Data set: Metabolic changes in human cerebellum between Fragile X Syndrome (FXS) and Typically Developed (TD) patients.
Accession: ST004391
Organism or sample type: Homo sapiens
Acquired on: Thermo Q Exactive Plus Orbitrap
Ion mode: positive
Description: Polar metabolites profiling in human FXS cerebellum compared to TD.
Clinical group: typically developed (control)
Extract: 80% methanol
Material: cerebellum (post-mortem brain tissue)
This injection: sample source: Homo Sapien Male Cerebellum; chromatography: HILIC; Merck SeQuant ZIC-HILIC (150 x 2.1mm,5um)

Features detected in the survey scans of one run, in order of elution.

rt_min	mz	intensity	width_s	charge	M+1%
0.10	669.621	2.0e4	9	-	-
0.15	213.215	2.3e4	9	-	-
0.18	206.025	6.6e4	23	-	-
0.18	372.347	3.0e4	91	-	-
0.18	444.332	1.9e4	12	-	-
0.18	159.157	1.7e4	10	-	-
0.20	170.154	2.9e4	56	-	-
0.20	240.142	2.3e4	51	-	-
0.20	839.787	2.0e4	13	-	-
0.22	382.041	4.6e4	12	-	-
0.22	206.083	2.6e4	101	-	-
0.22	418.379	2.5e4	28	-	-
0.22	666.469	2.2e4	20	-	-
0.22	219.174	2.2e4	15	-	-
0.22	179.997	1.9e4	10	-	-
0.22	229.170	1.8e4	10	-	-
0.25	190.050	2.6e4	13	-	-
0.25	184.170	2.6e4	34	-	-
0.25	126.103	2.4e4	59	-	-
0.25	308.279	2.2e4	12	-	-
0.27	137.025	2.5e4	23	-	-
0.27	256.175	2.5e4	16	-	-
0.27	152.107	2.1e4	13	-	-
0.27	848.769	1.8e4	18	-	-
0.30	128.118	1.7e4	13	-	-
0.32	86.097	1.4e5	119	-	-
0.32	130.164	3.4e4	10	-	-
0.32	171.157	2.6e4	16	-	-
0.32	144.102	2.2e4	85	-	-
0.32	290.269	2.2e4	92	-	-
0.32	129.066	1.8e4	15	-	-
0.32	316.284	1.7e4	15	-	-
0.35	392.287	2.3e4	37	-	-
0.35	200.164	2.2e4	9	-	-
0.37	113.103	4.0e4	19	-	-
0.37	124.076	2.5e4	18	-	-
0.37	159.169	2.5e4	28	-	-
0.37	129.139	2.4e4	16	-	-
0.37	163.123	2.4e4	10	-	-
0.37	171.141	2.4e4	15	-	-
0.37	225.123	2.3e4	29	-	-
0.37	164.136	2.2e4	28	-	-
0.37	532.409	2.0e4	15	-	-
0.37	160.133	1.9e4	12	-	-
0.40	448.363	2.2e4	18	-	-
0.40	198.124	2.2e4	18	-	-
0.40	522.597	2.2e4	42	-	-
0.40	84.064	2.0e4	18	-	-
0.40	639.610	1.9e4	20	-	-
0.40	256.263	1.8e4	13	-	-
0.42	88.079	4.5e4	23	-	-
0.42	230.175	2.4e4	28	-	-
0.42	878.813	2.1e4	10	-	-
0.42	134.081	2.0e4	15	-	-
0.42	258.170	1.9e4	18	-	-
0.44	308.279	2.3e4	7	-	-
0.44	141.102	1.9e4	18	-	-
0.44	207.018	1.8e4	15	-	-
0.47	153.091	1.9e4	12	-	-
0.49	233.915	1.3e5	7	-	-
0.49	235.913	1.0e5	9	-	-
0.49	216.158	2.3e4	18	-	-
0.49	369.384	1.5e4	10	-	-
0.52	180.159	2.0e4	25	-	-
0.52	188.107	1.9e4	25	-	-
0.52	162.076	1.8e4	10	-	-
0.54	328.296	2.2e4	20	-	-
0.54	167.107	1.6e4	23	-	-
0.57	212.087	5.1e4	28	-	-
0.57	128.071	3.1e4	66	-	-
0.57	909.865	2.6e4	15	-	-
0.57	156.077	2.4e4	95	-	-
0.57	126.991	2.4e4	34	-	-
0.59	210.029	2.3e4	25	-	-
0.59	225.134	2.0e4	22	-	-
0.61	382.041	6.3e4	16	-	-
0.61	219.185	2.0e4	20	-	-
0.61	171.157	1.9e4	9	-	-
0.64	130.164	5.0e4	19	-	-
0.64	190.050	2.7e4	28	-	-
0.64	84.064	2.5e4	9	-	-
0.64	117.960	2.3e4	22	-	-
0.64	164.067	2.3e4	35	-	-
0.64	157.994	2.0e4	9	-	-
0.64	150.027	1.9e4	28	-	-
0.66	200.165	2.8e4	53	-	-
0.66	151.087	2.5e4	97	-	-
0.66	147.065	2.5e4	28	-	-
0.66	227.175	2.1e4	23	-	-
0.66	510.436	2.1e4	15	-	-
0.66	272.138	2.0e4	20	-	-
0.66	127.073	1.8e4	18	-	-
0.69	219.174	2.4e4	20	-	-
0.69	209.154	2.3e4	18	-	-
0.69	388.254	2.1e4	20	-	-
0.69	255.111	2.0e4	13	-	-
0.69	168.123	1.9e4	12	-	-
0.69	159.157	1.5e4	10	-	-
0.71	610.576	2.9e4	73	-	-
0.71	577.468	2.0e4	34	-	-
0.74	113.103	4.6e4	29	-	-
0.74	134.080	3.0e4	26	-	-
0.74	202.107	2.9e4	102	-	-
0.74	556.441	2.9e4	111	-	-
0.74	308.279	2.3e4	28	-	-
0.74	294.227	2.0e4	19	-	-
0.74	166.123	1.9e4	13	-	-
0.76	850.783	2.3e4	25	-	-
0.76	437.345	2.2e4	37	-	-
0.76	600.467	2.1e4	19	-	-
0.79	234.185	3.0e4	138	-	-
0.79	97.040	2.5e4	113	-	-
0.79	364.342	2.3e4	26	-	-
0.79	193.122	2.1e4	18	-	-
0.79	201.160	2.1e4	54	-	-
0.79	302.196	1.8e4	20	-	-
0.81	131.156	3.3e4	29	-	-
0.81	162.907	2.8e4	86	-	-
0.81	377.229	2.7e4	102	-	-
0.81	153.102	2.3e4	42	-	-
0.83	180.102	4.0e4	18	-	-
0.83	285.334	2.7e4	78	-	-
0.83	129.139	2.7e4	51	-	-
0.83	129.066	2.5e4	50	-	-
0.83	171.142	2.3e4	29	-	-
0.83	448.363	2.3e4	19	-	-
0.83	126.066	1.9e4	29	-	-
0.86	622.442	1.5e4	10	-	-
0.88	113.104	4.1e4	26	-	-
0.88	143.118	3.0e4	97	-	-
0.88	117.066	2.7e4	66	-	-
0.88	180.138	2.5e4	18	-	-
0.88	280.096	2.5e4	41	-	-
0.88	107.050	2.3e4	15	-	-
0.88	936.891	2.1e4	25	-	-
0.88	231.134	2.1e4	42	-	-
0.88	141.102	2.0e4	10	-	-
0.88	639.611	1.9e4	42	-	-
0.88	229.170	1.7e4	19	-	-
0.91	297.242	2.3e4	57	-	-
0.91	169.097	2.1e4	18	-	-
0.91	159.157	2.0e4	12	-	-
0.91	133.101	1.9e4	10	-	-
0.91	297.160	1.8e4	22	-	-
0.91	198.112	1.7e4	7	-	-
0.93	90.080	2.3e4	10	-	-
0.93	181.060	1.9e4	26	-	-
0.93	164.136	1.7e4	15	-	-
0.96	124.087	5.6e4	53	-	-
0.96	256.175	2.5e4	29	-	-
0.96	157.984	2.3e4	75	-	-
0.96	120.066	2.3e4	35	-	-
0.96	353.120	2.2e4	57	-	-
0.96	99.100	2.1e4	10	-	-
0.96	81.070	2.0e4	19	-	-
0.96	173.165	1.8e4	15	-	-
0.96	168.113	1.8e4	15	-	-
0.98	163.123	2.5e4	54	-	-
0.98	211.200	2.5e4	12	-	-
0.98	666.467	2.4e4	13	-	-
0.98	150.007	2.3e4	89	-	-
0.98	114.055	2.3e4	16	-	-
0.98	242.175	2.2e4	28	-	-
0.98	155.047	2.2e4	34	-	-
0.98	561.571	1.9e4	16	-	-
0.98	113.115	1.6e4	15	-	-
1.01	137.046	3.0e4	97	-	-
1.01	137.025	2.6e4	19	-	-
1.01	126.991	2.0e4	47	-	-
1.01	199.011	1.8e4	29	-	-
1.01	251.054	1.6e4	15	-	-
1.03	286.274	1.9e4	10	-	-
1.03	211.169	1.8e4	15	-	-
1.03	184.170	1.8e4	13	-	-
1.03	681.483	1.6e4	12	-	-
1.05	685.202	1.8e4	25	-	-
1.05	251.185	1.8e4	9	-	-
1.05	438.379	1.6e4	9	-	-
1.05	238.199	1.5e4	9	-	-
1.08	227.175	2.2e4	20	-	-
1.08	167.107	2.0e4	37	-	-
1.10	212.091	9.3e4	20	-	-
1.10	152.107	2.3e4	61	-	-
1.10	210.028	2.0e4	16	-	-
1.10	138.017	1.8e4	13	-	-
1.13	84.064	2.4e4	42	-	-
1.13	153.102	2.3e4	45	-	-
1.13	87.056	1.9e4	7	-	-
1.15	240.243	1.9e4	10	-	-
1.18	418.379	2.5e4	34	-	-
1.18	319.054	1.9e4	18	-	-
1.18	166.123	1.8e4	31	-	-
1.18	82.066	1.7e4	9	-	-
1.20	113.103	4.2e4	18	-	-
1.20	110.097	2.7e4	53	-	-
1.20	100.040	2.6e4	10	-	-
1.20	256.263	1.8e4	23	-	-
1.20	168.102	1.7e4	23	-	-
1.22	134.081	2.7e4	25	-	-
1.22	181.122	2.1e4	13	-	-
1.22	850.783	2.0e4	23	-	-
1.22	227.164	2.0e4	22	-	-
1.22	159.169	1.8e4	41	-	-
1.22	195.186	1.7e4	16	-	-
1.22	258.170	1.7e4	7	-	-
1.25	235.913	4.9e4	12	-	-
1.25	186.196	3.0e4	45	-	-
1.25	532.409	2.4e4	40	-	-
1.25	796.540	2.2e4	23	-	-
1.25	139.087	2.1e4	13	-	-
1.25	422.383	1.9e4	13	-	-
1.25	164.107	1.8e4	20	-	-
1.25	452.394	1.6e4	12	-	-
1.27	796.736	2.1e4	19	-	-
1.27	138.066	2.1e4	15	-	-
1.27	936.893	2.1e4	25	-	-
1.30	216.159	2.6e4	7	-	-
1.30	180.138	2.3e4	19	-	-
1.30	133.063	2.1e4	7	-	-
1.30	176.092	2.0e4	28	-	-
1.30	165.113	1.8e4	7	-	-
1.30	116.144	1.7e4	9	-	-
1.30	131.082	1.7e4	18	-	-
1.32	237.196	1.1e5	61	1	19
1.32	124.087	5.1e4	19	-	-
1.32	117.960	3.2e4	64	-	-
1.32	190.050	3.0e4	76	-	-
1.32	119.126	2.5e4	23	-	-
1.32	522.597	2.4e4	34	-	-
1.32	211.200	2.2e4	22	-	-
1.32	182.118	2.2e4	7	-	-
1.32	112.018	2.1e4	12	-	-
1.32	155.107	2.0e4	12	-	-
1.32	878.814	1.9e4	12	-	-
1.32	133.101	1.9e4	18	-	-
1.35	193.095	3.7e4	32	-	-
1.35	182.009	2.2e4	26	-	-
1.35	171.143	2.2e4	15	-	-
1.35	174.112	2.0e4	16	-	-
1.35	251.054	1.8e4	10	-	-
1.35	283.165	1.7e4	7	-	-
1.35	244.155	1.6e4	15	-	-
1.37	113.104	4.2e4	16	-	-
1.37	122.077	2.1e4	60	-	-
1.37	544.457	1.9e4	13	-	-
1.37	100.051	1.7e4	9	-	-
1.37	364.342	1.7e4	7	-	-
1.40	235.080	2.8e4	92	-	-
1.40	288.290	1.8e4	13	-	-
1.42	74.099	4.1e4	13	-	-
1.42	296.045	2.7e4	32	-	-
1.42	121.040	1.9e4	16	-	-
1.44	408.368	1.8e4	19	-	-
1.44	126.055	1.7e4	9	-	-
1.47	172.112	3.0e4	136	-	-
1.47	195.088	2.9e4	64	-	-
1.47	622.442	2.2e4	15	-	-
1.47	150.091	2.2e4	70	-	-
1.47	209.069	2.1e4	18	-	-
1.47	256.175	2.1e4	20	-	-
1.47	505.509	2.0e4	16	-	-
1.47	369.384	1.9e4	13	-	-
1.47	194.154	1.8e4	15	-	-
1.47	208.133	1.7e4	19	-	-
1.47	142.159	1.7e4	15	-	-
1.49	140.082	2.5e4	12	-	-
1.49	164.136	2.3e4	9	-	-
1.49	225.123	2.2e4	28	-	-
1.49	71.050	1.8e4	9	-	-
1.49	88.080	1.8e4	10	-	-
1.52	117.066	2.7e4	37	-	-
1.52	388.254	2.5e4	28	-	-
1.52	120.066	2.2e4	29	-	-
1.52	129.066	2.0e4	23	-	-
1.52	236.073	1.8e4	20	-	-
1.52	141.066	1.4e4	13	-	-
1.54	199.217	5.3e4	32	-	-
1.54	134.081	2.5e4	22	-	-
1.54	124.076	2.2e4	69	-	-
1.54	180.159	2.1e4	10	-	-
1.54	188.107	2.0e4	22	-	-
1.54	438.378	1.9e4	13	-	-
1.54	866.815	1.8e4	12	-	-
1.57	382.041	4.3e4	18	-	-
1.57	370.233	2.6e4	73	-	-
1.57	141.983	2.1e4	16	-	-
1.57	176.093	2.0e4	6	-	-
1.57	760.219	1.9e4	16	-	-
1.57	198.185	1.8e4	21	-	-
1.57	87.056	1.6e4	19	-	-
1.59	88.073	4.5e4	114	-	-
1.59	74.095	3.6e4	18	-	-
1.59	78.956	1.9e4	13	-	-
1.59	200.012	1.5e4	6	-	-
1.62	149.060	2.6e4	89	-	-
1.62	610.576	2.5e4	25	-	-
1.62	170.154	1.6e4	19	-	-
1.62	266.013	1.6e4	15	-	-
1.64	124.087	5.3e4	19	-	-
1.64	137.025	2.6e4	21	-	-
1.64	83.050	2.2e4	13	-	-
1.64	100.051	2.0e4	7	-	-
1.64	200.165	2.0e4	21	-	-
1.64	294.227	1.9e4	41	-	-
1.64	141.983	1.8e4	12	-	-
1.69	339.312	2.9e4	61	-	-
1.69	216.159	2.3e4	12	-	-
1.69	82.066	2.3e4	23	-	-
1.69	159.157	2.0e4	12	-	-
1.69	164.107	1.6e4	7	-	-
1.71	215.158	3.6e4	40	-	-
1.71	240.142	2.5e4	40	-	-
1.71	669.621	2.3e4	59	-	-
1.71	437.345	2.0e4	18	-	-
1.71	144.064	1.6e4	9	-	-
1.71	343.295	1.5e4	13	-	-
1.74	113.112	3.4e4	16	-	-
1.74	187.108	2.3e4	18	-	-
1.74	193.095	1.7e4	16	-	-
1.74	180.138	1.7e4	9	-	-
1.76	126.103	2.2e4	21	-	-
1.76	850.783	2.2e4	28	-	-
1.76	166.086	2.1e4	19	-	-
1.79	212.118	3.6e4	67	-	-
1.81	165.102	2.2e4	31	-	-
1.81	283.165	1.7e4	18	-	-
1.83	808.664	3.4e4	6	-	-
1.83	176.143	2.0e4	22	-	-
1.86	504.323	1.3e5	10	1	35
1.86	814.558	5.3e4	10	-	-
1.86	599.503	5.2e4	12	-	-
1.86	890.637	4.4e4	10	-	-
1.86	810.680	4.3e4	15	-	-
1.86	826.675	4.2e4	7	-	-
1.86	520.355	4.1e4	7	-	-
1.86	828.689	3.0e4	13	-	-
1.86	131.997	2.7e4	61	-	-
1.86	242.284	2.1e4	18	-	-
1.88	357.278	5.8e4	9	-	-
1.88	403.299	5.6e4	12	-	-
1.88	840.573	5.3e4	10	-	-
1.88	489.358	5.0e4	16	-	-
1.88	887.563	4.7e4	12	-	-
1.88	812.541	4.7e4	12	-	-
1.88	605.550	4.6e4	12	-	-
1.88	113.111	4.3e4	13	-	-
1.88	932.620	4.1e4	7	-	-
1.88	625.518	4.0e4	9	-	-
1.88	350.207	3.3e4	6	-	-
1.88	212.082	2.8e4	15	-	-
1.88	522.597	2.5e4	23	-	-
1.88	328.295	2.4e4	91	-	-
1.88	122.086	2.4e4	13	-	-
1.88	165.139	2.0e4	10	-	-
1.91	680.480	1.5e5	10	1	48
1.91	762.527	1.5e5	10	1	38
1.91	577.519	9.2e4	12	1	47
1.91	876.558	4.6e4	10	1	68
1.91	882.605	3.6e4	7	-	-
1.91	364.342	3.6e4	23	-	-
1.91	445.330	3.5e4	7	-	-
1.91	816.572	3.5e4	10	-	-
1.91	372.256	3.4e4	12	-	-
1.91	134.081	3.0e4	26	-	-
1.91	902.574	3.0e4	9	-	-
1.91	685.202	2.6e4	12	-	-
1.91	223.119	2.6e4	20	-	-
1.91	431.330	2.4e4	6	-	-
1.91	78.723	2.1e4	7	-	-
1.91	380.173	1.9e4	13	-	-
1.93	551.503	6.2e4	10	1	42
1.93	536.165	6.1e4	16	-	-
1.93	854.575	5.9e4	10	1	67
1.93	579.534	3.5e4	7	-	-
1.93	600.506	3.1e4	7	-	-
1.93	859.530	3.1e4	7	-	-
1.93	828.558	2.8e4	7	-	-
1.96	215.154	1.4e5	13	-	-
1.96	113.103	4.1e4	102	-	-
1.96	89.060	2.7e4	10	-	-
1.96	297.242	2.3e4	26	-	-
1.96	152.071	1.9e4	20	-	-
1.98	293.191	1.3e5	7	2	36
1.98	488.358	8.2e4	124	-	-
1.98	416.227	6.0e4	7	-	-
1.98	124.087	5.4e4	25	-	-
1.98	760.583	3.7e4	15	-	-
1.98	611.184	3.2e4	7	-	-
1.98	490.375	2.8e4	6	-	-
1.98	728.602	2.8e4	19	-	-
1.98	123.117	2.7e4	25	-	-
1.98	122.077	2.6e4	51	-	-
1.98	810.752	2.6e4	20	-	-
1.98	149.060	2.4e4	28	-	-
2.01	103.087	4.8e4	23	-	-
2.01	283.168	4.7e4	7	-	-
2.01	558.421	4.4e4	7	-	-
2.01	406.295	3.4e4	10	-	-
2.03	500.379	9.9e4	10	-	-
2.03	177.055	4.1e4	9	-	-
